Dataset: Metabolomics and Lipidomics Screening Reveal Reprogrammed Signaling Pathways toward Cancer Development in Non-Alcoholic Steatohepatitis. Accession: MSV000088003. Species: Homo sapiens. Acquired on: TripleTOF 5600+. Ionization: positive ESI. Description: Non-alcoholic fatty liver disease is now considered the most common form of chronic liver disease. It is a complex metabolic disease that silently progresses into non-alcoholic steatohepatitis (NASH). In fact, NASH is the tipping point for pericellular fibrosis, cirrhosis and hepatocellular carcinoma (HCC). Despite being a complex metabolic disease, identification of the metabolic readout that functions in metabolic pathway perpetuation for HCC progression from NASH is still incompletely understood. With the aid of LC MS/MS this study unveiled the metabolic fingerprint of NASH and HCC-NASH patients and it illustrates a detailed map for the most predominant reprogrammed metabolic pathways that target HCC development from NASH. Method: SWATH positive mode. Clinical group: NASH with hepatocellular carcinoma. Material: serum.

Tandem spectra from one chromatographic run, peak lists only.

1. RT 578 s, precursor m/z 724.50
masses = [89.0605,133.0856,177.1124,696.3741,699.4174,701.3896,704.8868,705.3897,705.8933,706.3964,707.3693,707.9280,708.4207,708.9265,709.4326,710.4055,715.3506,715.8535,716.3619,716.4368,716.9412,717.4360,717.9451,718.3761,718.8997,719.4015,721.4069,722.4295];
heights = [1700,3931,2365,1198,1758,2360,3706,2494,1536,1238,2263,6821,4614,2031,1578,1176,6206,2671,1442,10000,8857,6587,1086,4927,2397,2002,1486,1204];

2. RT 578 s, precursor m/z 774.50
masses = [751.3917,752.3276,752.4523,753.4550,754.2734,755.2090,757.3749,758.2321,758.4071,759.3863,759.8867,760.2507,760.3845,760.4616,760.8798,760.9607,761.3870,761.4639,762.4023,762.9336,765.2256,766.4669,766.8654,767.4688,770.2447,770.9407,771.4297,771.9301];
heights = [3713,1464,3708,1461,1464,1466,3828,1667,1520,10000,7744,1715,3748,5894,1815,7207,4812,2749,4084,1476,2114,2461,1527,3093,1580,4214,2671,2225];

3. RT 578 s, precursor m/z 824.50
masses = [801.3969,801.7029,803.3977,803.5974,803.9074,804.4187,804.8957,805.2712,805.4137,807.2252,807.7224,808.4974,809.3475,810.5129,811.5000,813.2878,814.4964,815.7504,816.1019,816.3145,817.9861,818.2947,821.2658,821.5166,822.2930,822.9993];
heights = [6069,10000,7358,4304,6816,9321,6089,4475,9868,6621,4639,4648,5020,5752,6631,5405,4709,7793,5757,4155,4712,4336,4546,9941,4548,5259];

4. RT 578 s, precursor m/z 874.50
masses = [843.5134,849.2789,849.5304,851.7783,852.7961,853.0270,853.2871,853.5268,854.0332,856.4252,857.5185,858.2477,859.4587,860.5349,860.7164,861.2884,861.7788,862.7430,863.3051,864.4407,866.0340,867.7776,868.5052,869.2614,869.7828,870.0612,870.3020,872.5373];
heights = [5146,4780,5200,5601,7812,6948,10000,8911,5010,5205,6978,5000,4763,4812,4797,6533,6069,9824,6084,7852,9170,5674,8110,4790,6113,5474,5474,7246];

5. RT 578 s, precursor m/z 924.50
masses = [900.5569,902.2822,904.2965,904.5704,904.8093,905.0631,906.0718,908.5496,908.8157,909.0591,909.3057,909.5457,910.5070,912.1979,912.5227,912.8118,914.5469,915.7892,916.5723,917.4977,918.0576,918.7808,919.5595,920.8132,921.5338,922.2231,922.4827,922.9385];
heights = [3774,3787,3660,6577,4500,5327,5508,4641,10000,6064,5215,4512,3943,3813,6909,3657,4790,4663,9370,6655,4387,3662,4233,3989,5674,3669,5386,5801];

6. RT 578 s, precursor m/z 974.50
masses = [951.7134,952.5219,953.8514,954.5773,955.2843,955.9304,956.5665,957.0494,957.3205,957.5696,958.5450,960.0884,960.6020,961.5659,961.9728,962.5056,963.4907,964.3512,964.8401,965.5720,966.6051,967.8210,968.4753,968.8297,971.1035,971.3391,972.2144,972.5380];
heights = [3418,3118,4033,3428,4363,3721,10000,3594,3889,5474,6543,2964,7676,9243,4377,4053,2969,6128,5967,4717,4675,3142,2976,3767,3301,3137,4377,3303];

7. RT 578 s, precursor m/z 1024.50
masses = [988.9016,990.2732,992.3824,998.0923,1000.5656,1001.0839,1002.1002,1002.8132,1003.6044,1005.0914,1005.6027,1006.0070,1006.1450,1006.5038,1006.6216,1006.9987,1007.5121,1008.0029,1010.6254,1017.5239,1017.6396,1017.8603,1017.9922,1018.6400,1019.9666,1020.1317,1021.5231,1022.5233];
heights = [3325,2269,2727,1595,2881,2054,2054,1382,2190,2058,4019,8770,4368,9570,1384,6362,5420,2069,1952,2991,2301,2301,1735,1611,1613,2074,10000,6631];

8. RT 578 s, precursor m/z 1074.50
masses = [741.2579,742.2887,888.3499,889.3188,927.3371,1046.4191,1052.3461,1053.0436,1053.4308,1053.9623,1054.4193,1054.9395,1055.5781,1056.6309,1056.8711,1060.3447,1061.0787,1061.5223,1062.1436,1062.6177,1063.3767,1063.5477,1065.5558,1066.5228,1066.9550,1067.5269,1069.2876,1072.5846];
heights = [2544,1678,2639,1837,1803,1591,1588,2231,7202,2861,3047,1683,1443,2076,2795,1594,2893,2800,1595,2401,1526,1606,10000,3618,1766,2336,1440,2014];

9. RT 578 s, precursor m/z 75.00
masses = [53.0004,54.0390,55.0146,55.0537,56.0489,58.0272,58.0615,59.0492,60.0458,60.0778,61.0267,61.0391,65.0370,67.0510,68.0504,69.0436,70.0642,72.0779];
heights = [1138,269,542,615,862,321,220,10000,615,787,324,720,483,452,226,2212,622,429];

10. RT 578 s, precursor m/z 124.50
masses = [55.0527,58.0648,59.0486,59.0716,60.0793,65.0376,70.0645,72.0792,73.0633,77.0390,79.0538,80.0495,82.0596,84.0422,84.9586,91.0498,92.0508,103.0538,106.0641,107.0788,108.0798,109.0111,111.0778,115.0543,116.0645,118.0842,119.0858,121.0267];
heights = [666,9805,1836,3345,600,1528,945,558,1477,1154,635,426,482,601,523,967,626,514,459,489,430,561,406,1150,446,10000,1254,1638];

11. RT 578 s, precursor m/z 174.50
masses = [55.0533,57.0692,58.0679,65.0366,69.0707,70.0643,73.0627,77.0369,84.0826,84.9588,89.0586,91.0506,105.0674,107.0489,107.0715,116.0641,117.0581,118.0822,121.0913,130.0666,133.0653,135.0415,149.0210,157.0854,162.1112,163.1309,170.0921,171.1014];
heights = [3706,3115,2922,2634,3188,3130,3362,4270,3179,3777,5439,3342,3940,2690,4080,2996,3230,5010,3049,3059,2773,8706,5166,2996,10000,6743,2505,2993];

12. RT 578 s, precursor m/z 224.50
masses = [73.0633,77.0374,91.0521,93.0673,129.0690,131.1031,137.1014,141.0002,149.0223,150.0253,155.0658,159.0611,161.0952,165.0560,171.1043,173.0771,177.0529,177.1280,178.1225,203.1417,205.1574,207.1587,211.1095,217.1068,217.1705,219.1343,220.1796,222.1116];
heights = [8215,2298,2378,4397,1453,3462,1911,2397,10000,1617,1586,2252,1478,2945,2223,1678,1443,1851,1700,1439,7510,3408,2076,3089,1542,1540,3506,2137];

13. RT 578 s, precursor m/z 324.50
masses = [59.0601,133.0815,151.0839,159.1078,160.0725,184.0957,197.0749,199.1705,201.1134,209.0804,213.1001,227.1223,228.1117,241.0961,255.1116,256.1026,273.1245,274.1223,301.1316,302.1044,302.1411,305.1133,305.1631,306.1090,309.0842,311.1654,315.1374,317.1110];
heights = [2688,3621,2773,3464,2578,2957,2649,3286,3208,2717,4141,7266,3179,9980,8457,6284,6636,2778,10000,6841,3293,5728,2791,2544,3831,2825,9189,3635];

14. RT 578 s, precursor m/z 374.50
masses = [73.0460,112.8922,129.0523,147.0638,149.0222,267.0022,267.9998,279.1505,281.0497,296.0826,297.2389,307.1031,341.0963,344.2511,351.1468,352.1850,353.1804,355.0707,356.0739,357.0670,361.1530,361.2118,362.2057,365.1537,365.1973,367.1550,371.0989,371.2336];
heights = [1862,3484,2250,2520,7231,5117,2920,1659,3147,2383,1877,1550,2729,1642,2773,2233,1848,10000,2610,4026,3955,2539,2355,2749,1891,2449,4568,3442];

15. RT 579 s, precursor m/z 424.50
masses = [89.0581,112.8941,133.0838,137.0548,177.1119,209.0306,239.1613,255.1178,281.0533,287.0953,295.1004,299.1342,341.0167,385.1628,399.2613,402.1711,405.0973,405.2353,407.2430,409.1747,410.2061,411.2648,414.2692,415.2625,416.2104,419.3251,421.2247,422.0952];
heights = [5234,4375,10000,3464,4648,3521,3647,4038,3804,3552,6294,4080,8726,3923,3843,4365,3674,6162,3342,9380,4409,3513,6914,4617,3379,6030,5376,5200];

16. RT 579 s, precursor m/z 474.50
masses = [87.0438,89.0588,133.0861,147.0659,177.1127,195.1241,239.1518,243.1263,283.1798,327.2024,341.0196,342.0229,369.1221,371.2291,409.1860,415.2492,419.2328,429.0924,430.0875,445.1234,446.1235,447.1169,452.2763,453.2183,459.2822,463.2714,466.9459,472.2859];
heights = [2542,8623,10000,2096,5200,1740,2317,1338,1995,2179,5000,1637,1307,3474,1428,3132,1418,3362,1470,4187,2532,1584,1451,2810,2603,1843,1708,2632];

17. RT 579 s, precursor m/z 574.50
masses = [89.0594,112.8943,133.0872,177.1138,283.1743,301.1285,301.1586,327.2071,545.3152,551.2654,553.2794,553.3389,554.1975,554.3290,557.3552,558.2234,558.2974,559.2733,559.3390,562.3625,563.2755,564.3237,564.3808,565.2617,567.2649,568.2873,569.2925,570.2498];
heights = [6353,2507,7930,3979,2472,4189,4011,2267,3430,6147,7266,2959,2949,5166,2588,2350,2834,3721,4087,2725,2739,2737,4363,4971,10000,3472,9512,3230];

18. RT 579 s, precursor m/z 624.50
masses = [89.0593,120.0801,133.0849,166.0858,177.1111,301.1160,355.0700,356.0688,497.1943,589.3505,601.2659,602.2648,603.2747,606.3646,607.3796,610.1847,611.1868,611.3406,612.1819,613.3217,614.3185,615.3165,619.3889,619.7514,620.2520,620.3834,620.7491,621.2542];
heights = [1492,5278,3611,5864,2408,2021,4614,2505,1636,1725,5747,2355,1455,2335,1460,5547,4397,2493,3381,10000,3762,3049,9292,4473,4705,4229,2834,1921];

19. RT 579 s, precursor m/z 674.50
masses = [89.0587,133.0853,177.1112,283.1740,327.2072,331.1764,415.2570,430.0947,633.3727,641.8831,642.3904,650.3890,650.8975,652.4061,654.2870,655.3625,657.3438,658.3450,659.3589,660.8617,663.8955,664.3961,664.9128,669.3161,671.3305,672.3353,672.4060,672.9095];
heights = [1245,2507,1729,684,614,648,627,756,916,651,1555,1227,867,764,616,1638,10000,2822,1833,917,2139,2803,747,1200,1764,627,3396,2076];

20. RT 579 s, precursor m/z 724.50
masses = [89.0601,133.0859,177.1113,497.2390,696.3762,699.2828,699.4111,700.4196,701.3997,704.8978,705.3960,705.8976,706.3956,707.3585,707.9232,708.4231,708.9226,715.3489,715.8503,716.3509,716.4390,716.9397,717.3626,717.4424,718.3815,718.9137,719.4094,721.4187];
heights = [2634,4482,2617,1663,1212,1164,2021,1414,1392,2742,1958,1168,1166,1445,6392,4189,1222,4163,2329,1210,10000,6582,1177,4075,3359,2566,1591,1593];

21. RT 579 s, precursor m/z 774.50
masses = [133.0874,744.4508,751.3979,751.9572,752.4260,752.9211,753.8323,757.3574,758.2203,758.3714,758.4705,759.2231,759.3828,759.8813,760.3864,760.4746,760.8815,760.9681,761.4030,761.4617,762.4096,762.9354,763.4444,765.9959,768.2499,770.9312,771.4414,771.9155];
heights = [1576,1342,2917,1915,3657,1609,1302,1302,2664,1619,1873,1354,10000,6777,5596,4253,2407,4382,3286,2496,1573,1359,2107,1401,1490,2465,4319,1627];

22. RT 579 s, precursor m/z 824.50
masses = [800.1523,801.3935,801.9896,802.4457,803.4115,803.9147,804.4001,804.5034,805.4396,807.4098,807.9396,808.2386,810.4997,811.2801,814.7609,815.4916,815.8768,818.4691,819.7255,820.4384,820.5140,820.7456,820.9941,821.5190,821.7667,822.2783,822.5522,824.5043];
heights = [3867,4285,3445,4590,10000,3689,4922,2761,4614,2976,2644,2654,3496,3901,2771,2871,2781,3623,3103,2883,2888,3293,2893,3613,2683,3936,3008,3623];

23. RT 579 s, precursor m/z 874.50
masses = [605.5305,850.7770,851.3058,852.2766,853.7853,854.7691,855.4641,856.7781,858.5173,860.2890,860.5276,861.7631,862.0385,862.7715,863.5209,863.8730,864.2879,864.5242,864.7927,865.3961,866.5293,868.5148,868.7404,869.5303,870.2978,870.5166,871.7755,874.4880];
heights = [7593,6465,7280,10000,8462,7661,6274,6104,6304,9048,6289,6685,6333,6284,8320,6147,7852,7104,9336,6919,6929,7729,6338,7163,6343,5942,6528,6982];

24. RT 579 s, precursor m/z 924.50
masses = [899.3199,899.5377,900.8537,901.5400,903.0576,904.8020,905.3160,907.8057,908.2943,908.5590,908.8247,909.0693,909.5643,910.2489,910.5181,911.0579,912.5566,913.5419,914.5675,915.3056,915.5509,916.5616,917.5488,918.5513,919.8231,921.5515,922.5256,924.4919];
heights = [3650,4226,3674,4231,6104,3975,3979,4695,9224,7964,6396,9819,4417,4421,4521,4131,8276,4551,5010,3979,6704,9155,6724,10000,4883,5000,3718,5171];

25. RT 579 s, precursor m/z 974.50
masses = [937.3461,944.5709,947.3257,948.5823,949.8456,952.0449,952.5844,955.5948,956.5655,957.5629,958.8223,959.3313,960.5984,962.5677,963.8431,964.3439,964.6068,964.8486,966.3458,968.1343,968.4750,970.0761,970.3671,970.5587,971.0715,971.3548,972.0581,972.3212];
heights = [3364,4795,3528,4036,4165,4167,4443,3647,7734,8003,3809,4055,10000,4587,3921,6309,5254,5776,4333,3413,4338,3040,4729,5000,4211,5806,2883,4233];

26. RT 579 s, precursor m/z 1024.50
masses = [1000.6016,1001.1024,1001.6055,1002.3611,1002.5770,1004.3521,1004.6193,1005.6139,1005.9996,1006.4921,1007.0027,1007.5005,1009.1764,1009.5812,1010.5687,1011.5925,1012.5859,1013.3525,1014.1099,1017.0414,1017.6048,1017.7993,1020.2593,1020.5015,1021.5202,1021.8812,1022.5267,1022.8651];
heights = [2025,1709,2820,1898,2279,1661,1357,3457,7959,8271,3826,3401,1910,2903,2832,2036,1595,1663,1477,1912,1924,1732,2115,1479,10000,1356,4790,2607];

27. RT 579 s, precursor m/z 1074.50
masses = [1044.2917,1048.6393,1050.4320,1051.4388,1052.5117,1053.4337,1054.3962,1054.4556,1054.5743,1056.6040,1057.3715,1057.6205,1059.5348,1059.9858,1061.5220,1062.5704,1063.5983,1065.5511,1066.5385,1067.5580,1068.6324,1069.6091,1069.8506,1070.3556,1070.4192,1070.6594,1071.6665,1072.5111];
heights = [1692,2104,1790,3364,3699,7300,2842,2223,2310,3152,2549,1892,3171,2106,1896,2108,2108,10000,2878,3718,2335,2440,1692,2129,4133,1909,3081,1921];

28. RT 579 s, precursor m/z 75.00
masses = [51.0250,53.0015,53.0364,55.0555,56.0495,58.0663,58.8810,59.0546,60.0466,60.0809,61.0390,61.0622,65.0391,67.0525,69.0452,70.0656,72.0802,73.0645];
heights = [530,873,417,255,387,260,492,10000,550,972,851,1115,601,425,2927,336,1412,736];

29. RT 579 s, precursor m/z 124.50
masses = [55.0550,57.0687,58.0326,58.0652,59.0487,59.0730,61.0269,65.0396,70.0656,72.0815,73.0653,77.0376,79.0534,84.0463,84.0828,91.0544,93.0579,100.0756,103.0528,106.0638,107.0891,109.0136,114.0696,114.0940,118.0859,119.0887,121.0294,122.0887];
heights = [577,437,420,5547,1456,2396,449,1048,874,1338,855,702,513,567,406,677,384,376,492,363,364,738,497,426,10000,999,1199,367];

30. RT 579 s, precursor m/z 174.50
masses = [55.0529,57.0684,58.0638,70.0637,77.0378,89.0591,91.0551,101.0951,105.0669,107.0484,107.0696,115.0521,117.0607,118.0825,120.0778,121.0270,121.1006,133.0643,135.0447,149.0224,157.0900,158.0968,161.0877,162.1134,163.0405,163.1336,170.0952,171.1071];
heights = [2373,2322,2069,1951,2092,3352,2279,2937,3201,2035,6040,1979,2109,3833,2617,1971,1909,2125,6860,7788,2854,2927,2329,10000,3210,5054,1978,2969];

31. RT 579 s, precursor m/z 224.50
masses = [59.0493,73.0651,77.0392,91.0558,93.0702,119.0478,119.0846,121.0689,129.0708,131.1078,145.0995,149.0253,155.0681,159.0687,165.0573,173.0791,177.1288,188.0699,191.1017,203.1478,205.1608,206.1618,207.1600,213.1683,217.1109,217.1602,219.1809,220.1840];
heights = [1589,6251,1522,3235,2454,1705,1779,2692,1503,3501,1760,8724,2153,2396,5536,2008,1806,1491,1783,1742,10000,2049,3844,1878,3258,1504,1963,3633];

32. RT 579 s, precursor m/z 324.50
masses = [59.0597,98.9822,111.1140,112.8943,114.8908,133.0837,199.1668,200.1068,227.1241,241.0990,242.0861,243.1177,255.1101,256.1057,269.0997,273.1232,283.1639,287.1034,297.1611,301.1346,302.1017,305.1238,309.1791,312.1581,315.1364,316.1385,317.1181,321.1264];
heights = [3826,3350,3149,4866,3311,5493,5449,4216,7788,6030,3870,3074,7607,9062,3232,7236,3979,7065,4077,10000,9155,4839,5386,3694,6704,5093,7427,7124];

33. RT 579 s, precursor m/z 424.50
masses = [89.0580,112.8926,114.8901,133.0827,177.1102,197.0804,207.0305,243.1218,263.1422,281.0479,293.1407,295.1049,297.0925,341.0108,385.1521,393.2181,404.2317,405.2496,407.1444,409.1781,411.1556,411.2284,411.3287,415.2586,417.1569,419.1660,419.3240,421.2163];
heights = [3738,3328,3845,6997,3552,5669,4890,3425,5229,3230,3938,6919,3164,3899,7578,3252,3315,6289,4414,9282,3164,4265,3525,5620,4485,4678,3386,10000];

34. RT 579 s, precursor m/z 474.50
masses = [87.0452,89.0601,133.0863,177.1131,195.1230,221.0887,221.1405,239.1521,283.1763,287.1516,327.2003,341.0194,342.0251,371.1087,371.2288,375.2030,415.2552,429.0899,430.0893,445.1208,446.1250,447.1225,453.2184,459.2879,463.2721,466.9466,467.2743,472.2836];
heights = [1548,7148,10000,5200,1720,1410,1234,1575,2125,1165,2230,3545,1251,1161,2249,1400,2389,2529,1179,4922,1208,1227,1742,2971,2065,1921,1406,3633];

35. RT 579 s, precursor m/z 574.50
masses = [87.0452,89.0602,133.0851,177.1112,255.1132,293.1973,301.1166,551.2495,551.3118,553.2538,553.3153,553.4196,557.2937,559.2627,559.4696,560.3295,561.3239,561.4078,562.3323,563.3938,564.3561,565.2496,567.2855,568.2982,569.3088,570.3041,571.2225,571.2948];
heights = [2556,4521,9600,3896,2465,3066,4060,3494,2981,4121,6890,2479,3130,4900,3127,5645,2996,2747,3755,3281,7183,6289,10000,2898,9121,5464,3047,4827];

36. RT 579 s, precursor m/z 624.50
masses = [120.0796,133.0848,166.0859,177.1103,301.1268,355.0681,589.3450,601.2663,602.2709,604.3569,606.3668,608.3883,610.1819,611.1842,611.3262,612.1871,613.1951,613.3203,614.3194,615.3219,619.3882,619.7574,619.8694,620.2393,620.3896,620.7473,621.3898];
heights = [3079,2433,4927,1519,1075,3674,2031,6265,3391,1642,3530,2332,6655,3772,2139,2120,1685,9668,3096,1635,10000,2629,1769,4629,5425,2380,1498];

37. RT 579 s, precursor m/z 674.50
masses = [89.0597,133.0862,177.1111,371.2337,429.0935,641.8888,642.3901,650.3993,650.8977,651.2638,651.3966,652.3933,653.3229,655.3829,657.3521,658.3568,659.3379,660.3558,660.8716,661.8742,663.9006,664.4050,665.4082,666.3960,671.3265,671.8270,672.4138,672.9162];
heights = [1377,2499,2019,707,1002,948,812,1234,1043,813,1161,1389,733,1655,10000,4126,1328,753,977,977,2515,2710,880,912,1637,704,3950,2457];

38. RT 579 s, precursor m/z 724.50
masses = [89.0600,133.0861,177.1096,696.3777,699.2812,699.4120,701.3806,704.8950,705.3976,705.8968,706.3980,707.3727,707.9234,708.4305,708.9353,709.4387,715.3531,715.8551,716.3550,716.4417,716.9419,717.3783,717.4399,717.9491,718.3949,718.9099,719.4223,721.4326];
heights = [1602,3281,2517,1283,1106,1895,2008,3069,2018,1968,1381,1565,5713,4087,1686,1201,4280,3074,2446,10000,7446,1830,3545,1305,4270,2284,1987,1870];

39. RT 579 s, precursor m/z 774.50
masses = [133.0866,751.3918,751.8997,751.9465,752.4280,757.3721,757.7177,758.2300,758.9523,759.2428,759.3788,759.8843,760.2318,760.3823,760.4628,760.8808,760.9666,761.4025,761.4689,762.4045,763.4063,765.4698,769.3269,770.4094,770.9268,771.4415,771.9342,772.4364];
heights = [1390,3350,4043,2012,3633,1481,1427,2299,1448,1505,10000,9810,1740,6401,3657,1779,3179,3662,1876,1730,1492,2363,1438,1644,3440,4163,1448,1835];

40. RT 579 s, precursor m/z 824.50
masses = [797.2813,801.3900,802.3956,802.8622,803.4068,803.9177,804.4097,804.8948,805.4247,805.8969,806.4143,806.8901,807.4456,810.4998,810.7624,811.0197,811.2849,812.5212,813.4966,814.7693,816.3981,816.9169,818.2770,819.8350,821.2563,821.5225,821.7554,824.4952];
heights = [2426,5171,4211,2366,10000,4995,5093,2808,5269,3489,2715,2360,3147,3252,2361,2800,2372,2274,2822,2825,3528,3010,2910,2820,3904,3459,3105,3721];

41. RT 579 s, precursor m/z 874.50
masses = [848.7814,851.5009,852.5042,852.7812,853.0430,853.2846,853.5334,853.7838,855.2991,856.7648,857.2903,858.5192,859.0172,859.2947,860.3254,860.5076,861.7599,862.4397,863.5110,864.2893,865.2658,866.7951,868.4863,869.5258,869.7923,870.3022,872.5516,872.7358];
heights = [5688,5356,5698,6055,5381,6284,6982,6421,8604,10000,5557,5566,7021,5200,5576,6084,5381,5776,5576,6494,5044,5938,5049,6855,7241,9580,8647,6152];

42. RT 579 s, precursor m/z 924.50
masses = [901.8278,902.5583,903.3521,903.8019,904.8582,905.5569,906.2961,908.0461,908.5797,908.8020,909.0684,909.3246,909.5742,910.0515,910.5163,910.8033,911.1574,911.3207,911.8120,912.5541,914.0558,914.5533,915.5534,916.5507,917.5456,918.5659,919.4902,922.0273];
heights = [4685,3481,3198,5513,3513,4238,6416,4993,5122,3525,10000,5864,4390,3218,4121,3816,3206,6167,4082,6025,5864,5000,6450,3977,4858,3530,3250,5762];

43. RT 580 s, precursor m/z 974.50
masses = [937.0843,941.5434,942.3679,942.8434,951.0544,951.4543,952.5707,955.2812,955.5944,956.5887,957.0750,958.3354,959.5791,960.3561,960.5917,961.5919,964.3496,964.5886,965.1025,965.5764,966.0523,967.3483,967.5803,967.8117,970.5776,971.3797,972.4027,972.8434];
heights = [3293,3433,3721,3831,3845,6660,3176,3586,4285,3467,3044,3606,3896,4033,10000,9189,6807,7812,3618,7681,3052,6147,3623,3879,3608,3757,4587,3362];

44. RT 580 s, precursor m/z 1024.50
masses = [989.5804,992.3685,995.6021,1000.5948,1001.6029,1002.6076,1003.3588,1004.6180,1005.5552,1006.0013,1006.4944,1006.9885,1007.3196,1007.5062,1008.3755,1008.8294,1010.5754,1011.8709,1012.4957,1013.8761,1017.4733,1017.6013,1019.0938,1019.6380,1020.2670,1021.5167,1021.8846,1022.5245];
heights = [1349,1865,1304,2559,1997,1766,1654,4116,1653,6182,10000,4690,1483,3315,1315,2104,2288,1259,1371,1321,1552,1368,1837,1495,1387,8999,1486,2191];

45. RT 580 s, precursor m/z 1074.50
masses = [888.3288,1044.8851,1045.6450,1050.8887,1052.6434,1052.9944,1053.4106,1054.4208,1055.6652,1058.2124,1059.9915,1060.2601,1062.6377,1063.0713,1063.6586,1064.6884,1065.3993,1065.5568,1066.5508,1067.2249,1067.4008,1067.5143,1068.5372,1069.5922,1070.6395,1071.1042,1071.4554,1071.6221];
heights = [3792,1754,1560,2651,1675,1565,10000,2952,1763,1569,1580,1973,3259,2378,1986,1483,2362,5156,4946,2167,1489,5063,1692,4260,1694,1974,2783,3972];

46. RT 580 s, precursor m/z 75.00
masses = [51.0229,53.0026,53.0385,55.0550,56.0505,57.0554,58.0654,59.0511,59.5046,60.0503,60.0811,61.0326,69.0438,70.0640,72.0807,73.0641];
heights = [249,989,565,573,261,468,479,10000,246,993,424,1512,2017,618,592,298];

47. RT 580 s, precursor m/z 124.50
masses = [55.0557,56.0518,58.0651,59.0488,59.0719,61.0371,65.0383,67.0512,70.0650,72.0813,73.0658,77.0385,81.0681,89.0593,91.0537,95.0869,104.1073,108.0819,109.0130,109.0746,111.0760,114.0887,115.0586,118.0870,119.0882,121.0308,121.0830,122.0947];
heights = [894,486,8711,2688,3096,739,1934,987,983,1052,1642,629,848,489,1520,728,598,878,814,606,544,728,558,10000,1168,927,786,682];

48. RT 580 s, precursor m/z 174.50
masses = [55.0544,57.0686,65.0372,69.0681,70.0625,84.9579,89.0598,91.0518,101.0951,105.0682,107.0484,107.0701,115.0521,117.0577,130.0657,133.0621,135.0413,135.0985,149.0195,156.0843,157.0969,159.0895,160.0900,162.1100,163.0379,163.1310,171.1072,171.1485];
heights = [1658,5493,1711,2000,2505,2291,4700,2400,2297,2632,2495,4053,2450,1991,1652,2954,5381,2903,5581,2646,2581,1677,3516,10000,5059,7808,2688,2627];

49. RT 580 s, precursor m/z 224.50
masses = [59.0493,73.0653,77.0381,91.0536,93.0699,112.8960,121.0627,129.0693,131.1068,133.1000,141.0038,145.1022,149.0245,158.0281,159.0663,165.0555,177.0576,177.1249,179.1083,188.0728,203.0521,204.0805,205.1607,206.1679,207.1620,217.1120,219.1803,220.1838];
heights = [2484,8229,2087,2309,3384,2959,2023,1980,2681,2119,1773,2631,10000,1875,3830,3902,2849,1655,1720,1845,3106,1996,9015,2004,4944,4480,2951,4444];

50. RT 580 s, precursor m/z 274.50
masses = [57.0696,85.0295,119.0823,121.0247,133.0828,149.0222,150.0267,201.0440,205.0855,221.1191,235.0998,240.1574,251.2012,255.1744,258.1087,259.1171,267.1569,269.2111,270.2748,271.2005];
heights = [244,233,205,388,203,10000,1033,758,1060,227,216,536,297,317,264,417,210,281,271,223];

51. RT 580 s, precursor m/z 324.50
masses = [112.8941,133.0881,201.1147,205.0902,227.1194,228.1030,241.0936,251.1293,255.1133,256.1003,261.1686,273.1268,274.1075,284.1081,287.1030,297.1504,299.1431,301.1275,302.1081,307.2430,309.1781,310.2041,311.1527,314.2165,315.1328,317.1090,318.1943,321.1310];
heights = [5420,4487,4395,3296,6660,4128,6333,3337,6499,4534,3562,5693,5562,3560,5845,3047,3518,6299,10000,3247,3867,5259,3254,3110,8794,4417,3130,4421];
